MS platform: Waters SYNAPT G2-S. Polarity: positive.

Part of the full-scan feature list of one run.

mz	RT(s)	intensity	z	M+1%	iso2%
188.117	745	2.8e2	-	-	-
231.100	745	2.7e2	-	-	-
565.232	745	2.6e2	-	-	-
182.129	745	2.6e2	-	-	-
194.129	748	4.5e2	-	-	-
382.317	748	4.4e2	-	-	-
166.951	748	3.2e2	-	-	-
245.136	748	3.1e2	-	-	-
126.091	748	2.8e2	-	-	-
138.091	748	2.4e2	-	-	-
195.123	748	2.2e2	-	-	-
725.298	748	1.9e2	-	-	-
191.029	748	1.9e2	-	-	-
239.150	748	1.6e2	-	-	-
598.833	753	6.8e2	-	-	-
174.101	753	3.6e2	-	-	-
610.187	753	3.3e2	-	-	-
742.753	753	2.7e2	-	-	-
612.180	753	2.5e2	-	-	-
653.283	753	1.4e2	-	-	-
271.151	756	6.6e2	-	-	-
719.519	756	3.7e2	-	-	-
167.118	756	3.7e2	-	-	-
414.214	756	3.5e2	-	-	-
595.226	756	2.5e2	-	-	-
441.293	756	2.3e2	-	-	-
174.127	761	1.0e3	-	-	-
111.092	761	9.5e2	-	-	-
244.923	761	5.7e2	-	-	-
335.120	761	4.1e2	-	-	-
787.580	761	4.0e2	-	-	-
637.244	761	3.8e2	-	-	-
802.796	761	3.7e2	-	-	-
400.818	761	3.6e2	-	-	-
313.233	761	2.9e2	-	-	-
350.253	761	2.9e2	-	-	-
169.133	761	2.3e2	-	-	-
329.156	761	2.0e2	-	-	-
191.092	761	1.9e2	-	-	-
353.099	761	1.9e2	-	-	-
301.177	761	1.7e2	-	-	-
333.094	764	1.3e3	-	-	-
176.118	764	7.9e2	-	-	-
277.105	764	3.2e2	-	-	-
192.138	764	3.1e2	-	-	-
305.156	764	3.1e2	-	-	-
399.176	764	3.0e2	-	-	-
417.114	764	1.9e2	-	-	-
312.164	764	1.6e2	-	-	-
138.103	768	1.2e3	-	-	-
258.279	768	3.8e2	-	-	-
430.242	768	3.0e2	-	-	-
756.728	768	2.3e2	-	-	-
740.746	768	2.1e2	-	-	-
126.066	768	1.9e2	-	-	-
499.150	772	8.4e2	-	-	-
109.076	772	8.3e2	-	-	-
230.145	772	6.8e2	-	-	-
289.125	772	4.9e2	-	-	-
156.042	772	3.6e2	-	-	-
593.218	772	3.4e2	-	-	-
377.209	772	2.9e2	-	-	-
163.122	772	2.7e2	-	-	-
221.163	772	2.2e2	-	-	-
160.087	772	2.2e2	-	-	-
444.241	772	2.1e2	-	-	-
441.299	772	2.1e2	-	-	-
231.136	772	1.8e2	-	-	-
483.178	776	1.6e3	-	-	-
467.201	776	8.1e2	1	30	-
112.896	776	6.1e2	-	-	-
187.095	776	4.8e2	-	-	-
149.107	776	4.0e2	-	-	-
245.114	776	3.9e2	-	-	-
415.151	776	3.8e2	-	-	-
103.076	776	3.6e2	-	-	-
206.128	776	2.7e2	-	-	-
261.073	776	2.3e2	-	-	-
368.426	776	2.2e2	-	-	-
233.078	781	7.8e2	-	-	-
151.123	781	4.4e2	-	-	-
285.131	781	4.1e2	-	-	-
177.138	781	3.0e2	-	-	-
177.101	781	2.6e2	-	-	-
232.168	781	2.0e2	-	-	-
691.495	781	1.8e2	-	-	-
100.076	781	1.7e2	-	-	-
180.112	784	4.8e2	-	-	-
337.104	784	4.7e2	-	-	-
227.127	784	3.6e2	-	-	-
161.107	784	3.5e2	-	-	-
126.111	784	3.0e2	-	-	-
289.067	789	7.8e2	-	-	-
282.222	789	7.1e2	-	-	-
271.187	789	7.1e2	-	-	-
166.109	789	6.0e2	-	-	-
139.098	789	5.1e2	-	-	-
255.119	789	4.9e2	-	-	-
175.132	789	4.5e2	-	-	-
229.104	789	3.4e2	-	-	-
